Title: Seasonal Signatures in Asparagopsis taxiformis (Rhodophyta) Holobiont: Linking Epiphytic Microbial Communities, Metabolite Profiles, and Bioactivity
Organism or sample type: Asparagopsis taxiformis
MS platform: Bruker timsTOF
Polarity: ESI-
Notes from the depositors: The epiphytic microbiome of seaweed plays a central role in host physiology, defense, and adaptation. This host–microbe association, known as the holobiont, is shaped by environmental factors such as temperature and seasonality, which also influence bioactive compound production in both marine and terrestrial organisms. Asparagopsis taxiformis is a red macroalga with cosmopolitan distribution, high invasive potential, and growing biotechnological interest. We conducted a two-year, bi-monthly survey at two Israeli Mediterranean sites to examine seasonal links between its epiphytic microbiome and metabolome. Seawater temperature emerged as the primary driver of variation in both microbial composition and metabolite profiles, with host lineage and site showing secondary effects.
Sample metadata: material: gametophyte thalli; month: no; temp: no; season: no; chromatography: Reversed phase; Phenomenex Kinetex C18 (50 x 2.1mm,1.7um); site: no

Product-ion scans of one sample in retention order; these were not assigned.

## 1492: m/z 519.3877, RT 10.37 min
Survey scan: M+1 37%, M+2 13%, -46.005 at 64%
+++ >30% | 473.384 / 474.389
++ 10-30% | 475.388

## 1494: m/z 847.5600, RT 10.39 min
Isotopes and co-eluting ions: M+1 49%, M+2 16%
+++ >30% | 847.559
++ 10-30% | 126.906
+ <10% | 164.989 / 845.624

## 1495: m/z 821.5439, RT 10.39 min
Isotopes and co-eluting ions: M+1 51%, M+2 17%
+++ >30% | 821.541
++ 10-30% | 126.905

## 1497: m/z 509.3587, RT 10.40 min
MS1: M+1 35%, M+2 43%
+++ >30% | 363.187 / 364.189

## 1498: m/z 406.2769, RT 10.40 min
+++ >30% | 389.255

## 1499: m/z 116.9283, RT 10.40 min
+++ >30% | 100.926 / 116.929

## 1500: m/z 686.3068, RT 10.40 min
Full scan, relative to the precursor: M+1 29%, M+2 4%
+++ >30% | 134.897 / 641.571 / 642.576
++ 10-30% | 312.288 / 641.541 / 684.505

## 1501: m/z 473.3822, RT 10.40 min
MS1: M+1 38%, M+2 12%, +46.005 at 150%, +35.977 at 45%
+++ >30% | 473.382
++ 10-30% | 219.088 / 457.353
+ <10% | 171.066 / 458.352

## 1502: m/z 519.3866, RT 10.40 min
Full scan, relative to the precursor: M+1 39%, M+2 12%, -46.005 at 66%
+++ >30% | 473.384
++ 10-30% | 474.389 / 475.391

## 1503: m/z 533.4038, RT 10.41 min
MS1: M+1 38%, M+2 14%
+++ >30% | 473.384 / 474.388
+ <10% | 457.353 / 475.383

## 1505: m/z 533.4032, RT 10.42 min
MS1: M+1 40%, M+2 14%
+++ >30% | 473.385 / 474.389
+ <10% | 126.906 / 475.385

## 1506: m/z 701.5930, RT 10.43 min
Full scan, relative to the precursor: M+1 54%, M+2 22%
+++ >30% | 312.290 / 641.574 / 642.575
++ 10-30% | 643.573
+ <10% | 126.905 / 313.287 / 476.276 / 496.283 / 516.283

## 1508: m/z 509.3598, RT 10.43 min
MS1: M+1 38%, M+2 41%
+++ >30% | 363.183

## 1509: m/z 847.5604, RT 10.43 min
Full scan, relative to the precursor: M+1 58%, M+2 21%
+++ >30% | 126.905 / 847.564
++ 10-30% | 116.933

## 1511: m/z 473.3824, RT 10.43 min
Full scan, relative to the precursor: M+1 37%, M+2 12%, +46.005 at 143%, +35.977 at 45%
+++ >30% | 473.385
++ 10-30% | 219.088
+ <10% | 126.905 / 387.277 / 457.350

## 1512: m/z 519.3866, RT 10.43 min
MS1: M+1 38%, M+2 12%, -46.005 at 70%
+++ >30% | 473.385 / 474.386
++ 10-30% | 475.381

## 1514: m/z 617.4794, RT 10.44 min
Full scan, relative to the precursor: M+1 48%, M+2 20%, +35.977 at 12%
+++ >30% | 363.184 / 364.186 / 531.373 / 601.451 / 602.453 / 617.479
++ 10-30% | 126.906 / 365.185 / 532.370 / 603.449

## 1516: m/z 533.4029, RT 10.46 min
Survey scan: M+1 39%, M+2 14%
+++ >30% | 473.384 / 474.387
+ <10% | 475.383

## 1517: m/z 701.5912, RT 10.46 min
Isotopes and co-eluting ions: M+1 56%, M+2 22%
+++ >30% | 641.573 / 642.575
++ 10-30% | 312.292 / 643.572
+ <10% | 126.905 / 304.998 / 313.296 / 496.284 / 497.263 / 516.282 / 643.537

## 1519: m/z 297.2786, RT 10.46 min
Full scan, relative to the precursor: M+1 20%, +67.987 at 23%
+++ >30% | 221.066 / 297.281
++ 10-30% | 126.905 / 239.078

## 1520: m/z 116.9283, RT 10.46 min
+++ >30% | 116.929
++ 10-30% | 100.925

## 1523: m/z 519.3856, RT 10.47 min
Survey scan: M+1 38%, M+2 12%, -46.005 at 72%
+++ >30% | 473.385
++ 10-30% | 474.389
+ <10% | 126.904 / 134.993 / 459.337

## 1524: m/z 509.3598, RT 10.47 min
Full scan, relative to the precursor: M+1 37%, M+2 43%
+++ >30% | 363.191 / 364.189

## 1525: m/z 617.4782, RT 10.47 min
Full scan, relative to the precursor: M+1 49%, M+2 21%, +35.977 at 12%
+++ >30% | 363.186 / 531.372 / 532.375 / 601.446 / 602.453 / 617.480
++ 10-30% | 364.188
+ <10% | 365.184 / 533.363 / 603.441 / 603.457

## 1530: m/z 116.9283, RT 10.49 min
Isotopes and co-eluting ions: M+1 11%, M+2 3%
+++ >30% | 116.929
++ 10-30% | 100.926

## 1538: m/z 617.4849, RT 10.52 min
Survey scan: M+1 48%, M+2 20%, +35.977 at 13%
+++ >30% | 363.185 / 531.372 / 532.372 / 601.451 / 602.452
++ 10-30% | 364.189 / 365.182 / 533.373 / 603.446 / 617.482

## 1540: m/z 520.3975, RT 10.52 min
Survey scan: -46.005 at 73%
+++ >30% | 473.382 / 474.388
++ 10-30% | 475.389
+ <10% | 387.262 / 476.386

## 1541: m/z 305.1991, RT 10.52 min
+++ >30% | 219.087 / 289.168 / 305.198
++ 10-30% | 220.091

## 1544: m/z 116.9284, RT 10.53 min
+++ >30% | 100.926 / 116.928

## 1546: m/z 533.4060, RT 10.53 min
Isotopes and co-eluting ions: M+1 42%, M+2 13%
+++ >30% | 473.384 / 474.388
+ <10% | 126.905 / 219.089 / 457.354 / 475.387

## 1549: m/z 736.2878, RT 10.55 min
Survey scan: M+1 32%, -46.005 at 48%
+++ >30% | 116.929 / 126.904 / 177.087 / 282.279 / 300.287 / 328.281 / 344.278 / 677.452

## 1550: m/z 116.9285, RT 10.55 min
+++ >30% | 100.926 / 116.929

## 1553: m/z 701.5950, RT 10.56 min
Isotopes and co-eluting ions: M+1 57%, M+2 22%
+++ >30% | 641.573 / 642.573
++ 10-30% | 643.572
+ <10% | 136.891 / 175.110 / 312.293 / 313.301 / 496.288 / 616.282

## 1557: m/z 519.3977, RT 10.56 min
+++ >30% | 473.384 / 474.388
++ 10-30% | 126.904 / 475.393
+ <10% | 161.101 / 219.090 / 345.128

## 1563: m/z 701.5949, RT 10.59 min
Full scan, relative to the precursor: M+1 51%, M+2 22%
+++ >30% | 641.573 / 642.576
++ 10-30% | 312.289 / 643.578
+ <10% | 253.216 / 305.002 / 314.300 / 496.286 / 516.290 / 699.419

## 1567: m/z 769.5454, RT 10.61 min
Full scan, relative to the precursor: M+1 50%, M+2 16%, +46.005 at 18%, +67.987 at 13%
+++ >30% | 126.906 / 769.546
++ 10-30% | 116.933 / 117.020 / 253.095

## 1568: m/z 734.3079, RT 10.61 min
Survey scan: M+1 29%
+++ >30% | 282.279 / 328.286
++ 10-30% | 115.040 / 116.926 / 123.842 / 285.295 / 300.287 / 301.290 / 310.278 / 326.268 / 328.272

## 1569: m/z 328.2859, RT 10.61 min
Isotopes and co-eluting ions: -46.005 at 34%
+++ >30% | 311.273 / 313.259
++ 10-30% | 221.149

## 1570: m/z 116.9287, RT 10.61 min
+++ >30% | 100.925 / 116.929

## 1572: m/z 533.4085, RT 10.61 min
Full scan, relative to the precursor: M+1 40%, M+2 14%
+++ >30% | 473.384 / 474.387
+ <10% | 457.353 / 475.386

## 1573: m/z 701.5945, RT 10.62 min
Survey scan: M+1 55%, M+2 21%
+++ >30% | 641.571 / 642.574
++ 10-30% | 643.574
+ <10% | 312.287 / 476.274 / 642.453

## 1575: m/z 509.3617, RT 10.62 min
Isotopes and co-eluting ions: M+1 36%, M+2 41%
+++ >30% | 509.259

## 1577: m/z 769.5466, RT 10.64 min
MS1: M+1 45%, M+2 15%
+++ >30% | 126.904 / 769.547
+ <10% | 115.005 / 126.954 / 219.142 / 255.235 / 279.230 / 293.172

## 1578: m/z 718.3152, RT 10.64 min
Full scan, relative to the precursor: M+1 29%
+++ >30% | 312.292
++ 10-30% | 126.904 / 313.295
+ <10% | 248.894 / 284.294 / 313.282 / 477.295 / 681.621

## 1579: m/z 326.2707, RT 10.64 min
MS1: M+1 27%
+++ >30% | 282.281

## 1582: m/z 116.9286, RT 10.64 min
+++ >30% | 100.926 / 116.929

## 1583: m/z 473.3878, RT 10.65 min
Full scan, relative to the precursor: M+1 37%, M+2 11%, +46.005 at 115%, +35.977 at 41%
+++ >30% | 473.385
++ 10-30% | 219.088 / 387.277

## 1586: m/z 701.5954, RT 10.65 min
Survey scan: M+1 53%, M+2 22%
+++ >30% | 641.574 / 642.576
++ 10-30% | 312.293 / 643.579
+ <10% | 313.295 / 457.277 / 476.281 / 496.281 / 560.239 / 644.576

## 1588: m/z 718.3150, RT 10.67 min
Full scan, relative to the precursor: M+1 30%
+++ >30% | 312.290
++ 10-30% | 313.293
+ <10% | 126.905 / 314.293 / 670.597

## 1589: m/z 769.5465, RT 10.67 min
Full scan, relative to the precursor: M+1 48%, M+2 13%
+++ >30% | 126.906 / 769.547
+ <10% | 116.928 / 127.000

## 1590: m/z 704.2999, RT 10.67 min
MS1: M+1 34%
+++ >30% | 642.573 / 643.576
++ 10-30% | 641.567 / 644.573
+ <10% | 126.906 / 449.285 / 643.182 / 643.535 / 643.609

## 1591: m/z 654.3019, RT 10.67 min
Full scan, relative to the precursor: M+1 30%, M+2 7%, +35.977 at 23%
+++ >30% | 112.986
+ <10% | 113.988 / 116.923 / 162.983

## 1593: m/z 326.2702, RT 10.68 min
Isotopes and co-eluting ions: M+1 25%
+++ >30% | 325.182

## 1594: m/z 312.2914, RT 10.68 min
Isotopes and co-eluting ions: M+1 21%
+++ >30% | 221.063 / 312.288

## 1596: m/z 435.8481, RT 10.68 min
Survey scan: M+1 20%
+++ >30% | 298.048

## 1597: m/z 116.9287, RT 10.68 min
+++ >30% | 100.925 / 116.928

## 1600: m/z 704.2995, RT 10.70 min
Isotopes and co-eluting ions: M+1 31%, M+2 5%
+++ >30% | 642.576 / 643.575
++ 10-30% | 641.579 / 644.579
+ <10% | 254.248 / 312.293 / 645.583

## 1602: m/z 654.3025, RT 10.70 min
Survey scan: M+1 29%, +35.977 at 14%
+++ >30% | 112.986
++ 10-30% | 162.982 / 312.289
+ <10% | 118.992 / 313.293 / 513.264

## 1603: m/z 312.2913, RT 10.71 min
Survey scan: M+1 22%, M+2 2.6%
+++ >30% | 264.271 / 274.885 / 275.883 / 276.877

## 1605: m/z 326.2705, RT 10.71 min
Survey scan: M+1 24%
+++ >30% | 325.178

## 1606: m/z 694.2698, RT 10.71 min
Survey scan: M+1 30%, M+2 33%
+++ >30% | 112.985 / 116.930 / 126.905

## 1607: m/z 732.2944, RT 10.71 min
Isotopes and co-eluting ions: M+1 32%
+++ >30% | 116.929 / 126.906 / 282.280 / 283.283 / 284.293 / 310.272 / 326.257 / 326.268 / 328.280 / 328.287 / 670.592 / 670.617

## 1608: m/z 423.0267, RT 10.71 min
+++ >30% | 365.288

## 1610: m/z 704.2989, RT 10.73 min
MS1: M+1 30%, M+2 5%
+++ >30% | 642.577 / 643.580
++ 10-30% | 312.291 / 641.571 / 644.580
+ <10% | 228.831 / 313.298 / 645.574

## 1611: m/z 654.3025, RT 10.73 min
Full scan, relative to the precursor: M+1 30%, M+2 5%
+++ >30% | 118.992 / 162.983 / 312.291
++ 10-30% | 112.986
+ <10% | 155.013 / 163.986 / 195.026 / 313.294 / 534.306

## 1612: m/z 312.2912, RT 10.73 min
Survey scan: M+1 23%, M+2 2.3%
+++ >30% | 264.269

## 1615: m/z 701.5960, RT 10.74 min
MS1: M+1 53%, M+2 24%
+++ >30% | 641.572 / 642.576
++ 10-30% | 643.572
+ <10% | 312.290 / 313.296 / 456.271 / 476.273 / 496.279 / 516.289

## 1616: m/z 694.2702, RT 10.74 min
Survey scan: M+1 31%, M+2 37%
+++ >30% | 126.904 / 162.981

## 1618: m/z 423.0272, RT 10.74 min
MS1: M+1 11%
+++ >30% | 365.163 / 365.284

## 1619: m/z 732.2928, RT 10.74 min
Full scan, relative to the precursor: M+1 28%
+++ >30% | 282.282 / 284.297 / 328.285 / 670.602 / 671.605
++ 10-30% | 116.929 / 255.233 / 327.076 / 669.597

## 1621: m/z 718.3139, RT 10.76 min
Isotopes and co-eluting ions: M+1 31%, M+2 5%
+++ >30% | 312.291
++ 10-30% | 313.294

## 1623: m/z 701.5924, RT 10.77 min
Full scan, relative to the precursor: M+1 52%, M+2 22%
+++ >30% | 641.573 / 642.574
++ 10-30% | 312.291 / 643.574
+ <10% | 227.202 / 540.264 / 644.568

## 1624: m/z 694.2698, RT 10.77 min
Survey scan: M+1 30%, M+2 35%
+++ >30% | 393.249 / 677.432

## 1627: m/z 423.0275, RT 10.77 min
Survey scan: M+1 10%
+++ >30% | 365.161 / 365.285

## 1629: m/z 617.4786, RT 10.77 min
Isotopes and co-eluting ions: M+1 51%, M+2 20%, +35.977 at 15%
+++ >30% | 116.928 / 363.186 / 364.184 / 531.371 / 532.373 / 601.450 / 602.456
++ 10-30% | 117.928 / 118.925 / 364.208 / 617.483
+ <10% | 365.181 / 533.370 / 603.445

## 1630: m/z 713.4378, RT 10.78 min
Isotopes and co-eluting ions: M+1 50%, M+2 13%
+++ >30% | 713.436
++ 10-30% | 331.096

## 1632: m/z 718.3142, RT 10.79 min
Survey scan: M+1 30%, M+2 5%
+++ >30% | 312.291
++ 10-30% | 313.294
+ <10% | 578.268

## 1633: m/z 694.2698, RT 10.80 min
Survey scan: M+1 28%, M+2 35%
+++ >30% | 301.223 / 605.386

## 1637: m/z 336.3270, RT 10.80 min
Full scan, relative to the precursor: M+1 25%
+++ >30% | 336.328

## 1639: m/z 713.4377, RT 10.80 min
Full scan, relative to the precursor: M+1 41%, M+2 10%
+++ >30% | 713.438
++ 10-30% | 126.906 / 255.234 / 649.378

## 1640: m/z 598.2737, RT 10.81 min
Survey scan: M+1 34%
+++ >30% | 533.351
++ 10-30% | 534.360 / 535.348
+ <10% | 532.382

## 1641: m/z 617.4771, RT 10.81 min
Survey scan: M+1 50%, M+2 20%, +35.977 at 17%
+++ >30% | 116.929 / 363.185 / 364.186 / 531.373 / 532.373 / 601.450 / 602.450 / 617.481
++ 10-30% | 603.451
+ <10% | 114.934 / 533.370

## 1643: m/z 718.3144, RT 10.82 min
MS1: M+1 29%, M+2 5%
+++ >30% | 312.291
++ 10-30% | 313.295
+ <10% | 578.274

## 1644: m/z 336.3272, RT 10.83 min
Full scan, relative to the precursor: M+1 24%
+++ >30% | 336.327

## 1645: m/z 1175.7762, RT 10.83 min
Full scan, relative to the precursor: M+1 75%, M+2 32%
+++ >30% | 1175.770
++ 10-30% | 126.906 / 1173.751
+ <10% | 205.160 / 479.259 / 1046.853

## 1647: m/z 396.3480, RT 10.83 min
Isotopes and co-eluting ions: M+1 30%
+++ >30% | 336.320

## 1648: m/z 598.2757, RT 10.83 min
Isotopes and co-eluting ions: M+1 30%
+++ >30% | 533.350 / 534.354
++ 10-30% | 126.905 / 535.347

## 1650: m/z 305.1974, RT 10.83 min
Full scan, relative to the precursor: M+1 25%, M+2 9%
+++ >30% | 219.089 / 289.166 / 305.197
++ 10-30% | 161.099

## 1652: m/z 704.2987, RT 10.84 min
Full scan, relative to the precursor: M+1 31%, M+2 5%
+++ >30% | 312.290 / 642.574 / 643.573
++ 10-30% | 641.575 / 644.581
+ <10% | 116.930 / 126.905 / 256.270 / 300.254 / 315.297 / 409.009 / 644.551

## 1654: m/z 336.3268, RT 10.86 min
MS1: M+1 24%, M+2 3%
+++ >30% | 336.329
+ <10% | 241.203

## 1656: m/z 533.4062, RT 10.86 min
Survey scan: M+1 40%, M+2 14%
+++ >30% | 473.385 / 474.387
+ <10% | 126.905 / 475.385
